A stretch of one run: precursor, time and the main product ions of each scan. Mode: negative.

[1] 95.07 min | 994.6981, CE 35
abundant [above 30% of base peak]: 959.6334 / 958.6326 / 960.7220
low abundance [below 10%]: 796.4847 / 797.4246

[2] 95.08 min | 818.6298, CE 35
abundant [above 30% of base peak]: 782.6351
less abundant [10-30%]: 504.5217 / 620.7125
low abundance [below 10%]: 800.4572 / 418.8738 / 731.4382 / 764.3755 / 750.0657 / 658.2164 / 774.6323 / 801.0749 / 367.9794 / 343.1653 / 698.5292 / 305.2692

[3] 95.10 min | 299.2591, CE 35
abundant [above 30% of base peak]: 281.2869 / 253.2908
less abundant [10-30%]: 282.3197 / 141.1291
low abundance [below 10%]: 155.1067 / 139.1614

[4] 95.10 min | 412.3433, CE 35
abundant [above 30% of base peak]: 129.9911 / 368.4373
less abundant [10-30%]: 366.4201
low abundance [below 10%]: 369.4090 / 394.4848 / 130.9070 / 395.4587

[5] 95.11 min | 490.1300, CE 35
abundant [above 30% of base peak]: 454.1638

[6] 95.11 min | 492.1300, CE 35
abundant [above 30% of base peak]: 456.2632 / 454.2132
less abundant [10-30%]: 455.2760

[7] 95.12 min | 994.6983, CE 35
abundant [above 30% of base peak]: 959.6608 / 958.6742 / 960.6160
low abundance [below 10%]: 796.5807

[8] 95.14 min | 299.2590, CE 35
abundant [above 30% of base peak]: 281.2924 / 253.2965
less abundant [10-30%]: 282.3188 / 141.0490 / 254.3008
low abundance [below 10%]: 155.0781 / 139.0356

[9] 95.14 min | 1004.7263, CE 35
abundant [above 30% of base peak]: 969.5452 / 986.1489
less abundant [10-30%]: 509.1863 / 987.7994 / 967.3672
low abundance [below 10%]: 959.9810 / 694.4683 / 730.5249 / 897.7188 / 789.5825 / 406.7100 / 363.2206

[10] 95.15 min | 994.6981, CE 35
abundant [above 30% of base peak]: 958.6062
low abundance [below 10%]: 796.5332 / 947.3094

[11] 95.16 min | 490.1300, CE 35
abundant [above 30% of base peak]: 454.1908

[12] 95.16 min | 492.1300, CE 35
abundant [above 30% of base peak]: 456.2524 / 454.2825
less abundant [10-30%]: 455.3114

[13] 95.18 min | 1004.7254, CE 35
abundant [above 30% of base peak]: 969.6147
less abundant [10-30%]: 683.5883 / 986.0725 / 479.5869
low abundance [below 10%]: 987.3125 / 807.8983 / 968.0007 / 988.1973 / 544.3568 / 631.6943 / 417.3005 / 637.5260 / 990.7059 / 945.6365

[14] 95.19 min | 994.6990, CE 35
abundant [above 30% of base peak]: 958.6564
low abundance [below 10%]: 947.3191

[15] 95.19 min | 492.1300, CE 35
abundant [above 30% of base peak]: 456.2183 / 454.2365
less abundant [10-30%]: 455.2541
low abundance [below 10%]: 295.3071

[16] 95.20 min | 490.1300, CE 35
abundant [above 30% of base peak]: 454.2326

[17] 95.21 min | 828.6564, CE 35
abundant [above 30% of base peak]: 782.5927
low abundance [below 10%]: 281.2153 / 810.7896 / 766.6335 / 607.4808 / 697.7457 / 486.0549 / 704.5132 / 792.4273 / 434.4208 / 456.4424 / 497.4230 / 589.5884

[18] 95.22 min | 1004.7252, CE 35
abundant [above 30% of base peak]: 969.7559 / 959.5154 / 708.6074 / 876.0751 / 725.6570 / 396.2424
less abundant [10-30%]: 467.2285 / 743.8924 / 961.5935 / 841.5079 / 682.4918 / 726.5881 / 339.3665 / 967.4120 / 964.6312 / 849.3176 / 701.7778
low abundance [below 10%]: 547.9716

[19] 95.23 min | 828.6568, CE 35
abundant [above 30% of base peak]: 782.5959
low abundance [below 10%]: 810.4877 / 792.4551 / 743.2281 / 760.7420 / 498.1517 / 484.1927 / 714.3331 / 790.4682 / 412.4651 / 490.7294 / 281.6900 / 741.2662 / 696.5497 / 478.3903 / 721.9215 / 780.8459 / 601.6758

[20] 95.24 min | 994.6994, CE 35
abundant [above 30% of base peak]: 958.6052
low abundance [below 10%]: 796.6213 / 947.7567

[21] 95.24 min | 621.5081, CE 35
abundant [above 30% of base peak]: 299.3548
less abundant [10-30%]: 321.3617 / 319.3156
low abundance [below 10%]: 281.3452

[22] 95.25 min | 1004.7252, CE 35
abundant [above 30% of base peak]: 970.7294 / 876.0089 / 968.7915 / 701.7849 / 706.3519 / 952.1772
less abundant [10-30%]: 684.9684 / 684.2241 / 916.8326 / 530.2468 / 987.9390 / 791.6732
low abundance [below 10%]: 577.6486 / 986.4993

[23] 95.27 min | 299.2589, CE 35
abundant [above 30% of base peak]: 281.3044 / 253.2871
less abundant [10-30%]: 141.0553
low abundance [below 10%]: 155.1273 / 139.0360 / 282.2788

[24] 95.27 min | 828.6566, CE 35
abundant [above 30% of base peak]: 782.5939
less abundant [10-30%]: 760.6995
low abundance [below 10%]: 790.4574 / 462.3943 / 597.1284 / 454.1308 / 792.5390 / 723.5077

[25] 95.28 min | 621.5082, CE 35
abundant [above 30% of base peak]: 299.3245
less abundant [10-30%]: 321.3560 / 319.2877
low abundance [below 10%]: 411.4896 / 357.3478

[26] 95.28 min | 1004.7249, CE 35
abundant [above 30% of base peak]: 986.6548 / 968.4587 / 919.7408 / 797.2218 / 962.8412 / 928.6274 / 605.9050 / 989.0447 / 788.6719 / 971.0542
less abundant [10-30%]: 958.7944 / 959.7620 / 774.3915 / 684.9513 / 660.7921

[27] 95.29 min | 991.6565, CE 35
abundant [above 30% of base peak]: 945.5129 / 944.9023
less abundant [10-30%]: 946.4316 / 689.3154 / 934.7783
low abundance [below 10%]: 885.2970 / 635.3690 / 663.2814 / 660.9263 / 367.4340 / 648.4844 / 629.2286 / 679.4478 / 378.9722 / 921.5676 / 585.4453 / 363.2878 / 670.2004 / 889.0979 / 924.5134 / 707.2205

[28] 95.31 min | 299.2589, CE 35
abundant [above 30% of base peak]: 281.2983 / 253.2651
less abundant [10-30%]: 141.0624
low abundance [below 10%]: 155.1472 / 139.0777

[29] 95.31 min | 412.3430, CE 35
abundant [above 30% of base peak]: 130.0502 / 368.4212
less abundant [10-30%]: 394.4817

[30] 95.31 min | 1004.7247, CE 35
abundant [above 30% of base peak]: 968.5660 / 722.3575 / 682.6093 / 842.5997 / 944.0521 / 652.8595 / 689.6548
less abundant [10-30%]: 941.7024

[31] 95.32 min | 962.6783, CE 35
abundant [above 30% of base peak]: 780.9567 / 875.6617 / 799.7093 / 636.8652 / 797.5682 / 565.9314 / 944.3159 / 916.3683 / 394.7918 / 659.4220 / 618.3413 / 300.2402 / 623.8016 / 782.3990 / 637.9453 / 649.3576 / 575.4895 / 771.8130
less abundant [10-30%]: 275.1324 / 894.4318 / 662.3852 / 802.2707 / 832.4219 / 730.3705 / 759.7258 / 843.6227 / 380.4608 / 681.0156 / 927.6853 / 680.2948 / 926.5659 / 654.5266

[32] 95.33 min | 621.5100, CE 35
abundant [above 30% of base peak]: 299.3052
less abundant [10-30%]: 321.3613 / 319.3443
low abundance [below 10%]: 357.3006

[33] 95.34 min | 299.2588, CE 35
abundant [above 30% of base peak]: 281.2848 / 253.2905
less abundant [10-30%]: 140.9972
low abundance [below 10%]: 155.1142 / 282.3033 / 139.0987

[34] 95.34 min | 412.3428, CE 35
abundant [above 30% of base peak]: 129.9841 / 368.4365
less abundant [10-30%]: 366.4503
low abundance [below 10%]: 394.3856 / 350.4096 / 282.1204

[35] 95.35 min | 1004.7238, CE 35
abundant [above 30% of base peak]: 968.7603 / 633.5460
less abundant [10-30%]: 579.8688 / 886.4740 / 834.2218 / 741.6284
low abundance [below 10%]: 776.4465 / 289.3252 / 682.3416

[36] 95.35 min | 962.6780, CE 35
abundant [above 30% of base peak]: 944.1795 / 918.6249 / 916.5304 / 636.4940 / 458.8443 / 886.5628
less abundant [10-30%]: 904.9429 / 799.5960 / 409.7753 / 626.4821 / 917.3431 / 623.6340 / 354.4211 / 635.6346 / 707.8301 / 779.7382 / 934.5947 / 681.9067
low abundance [below 10%]: 782.7418 / 798.9897 / 810.1115

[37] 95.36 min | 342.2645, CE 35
abundant [above 30% of base peak]: 312.2994
low abundance [below 10%]: 294.2417 / 280.3329 / 323.2404 / 255.2540 / 324.3274

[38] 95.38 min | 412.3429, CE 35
abundant [above 30% of base peak]: 130.0412
less abundant [10-30%]: 366.3937
low abundance [below 10%]: 394.4788 / 350.3707 / 282.3278

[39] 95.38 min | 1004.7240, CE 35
abundant [above 30% of base peak]: 943.7144 / 898.0182 / 942.3679 / 836.9745 / 968.5631 / 579.6023
less abundant [10-30%]: 673.5510 / 887.8453 / 694.7667

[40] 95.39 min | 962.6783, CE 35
abundant [above 30% of base peak]: 635.6937 / 943.8506 / 902.7703 / 851.3625 / 799.7625 / 916.4961 / 637.5287 / 638.6721 / 798.4567 / 894.4221 / 898.7906 / 680.7442
less abundant [10-30%]: 573.6012 / 585.1122 / 572.1476 / 355.4343 / 779.2711 / 945.6370 / 782.6584 / 631.2339 / 588.7553 / 527.4664 / 829.8381 / 800.4159 / 926.9101
low abundance [below 10%]: 420.4238 / 621.2861

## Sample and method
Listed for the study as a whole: food metagenome, blank sample
Mass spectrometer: LTQ-FT (Thermo Fisher Scientific)
This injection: food: Cheese (Parmesan); organism: food metagenome
Data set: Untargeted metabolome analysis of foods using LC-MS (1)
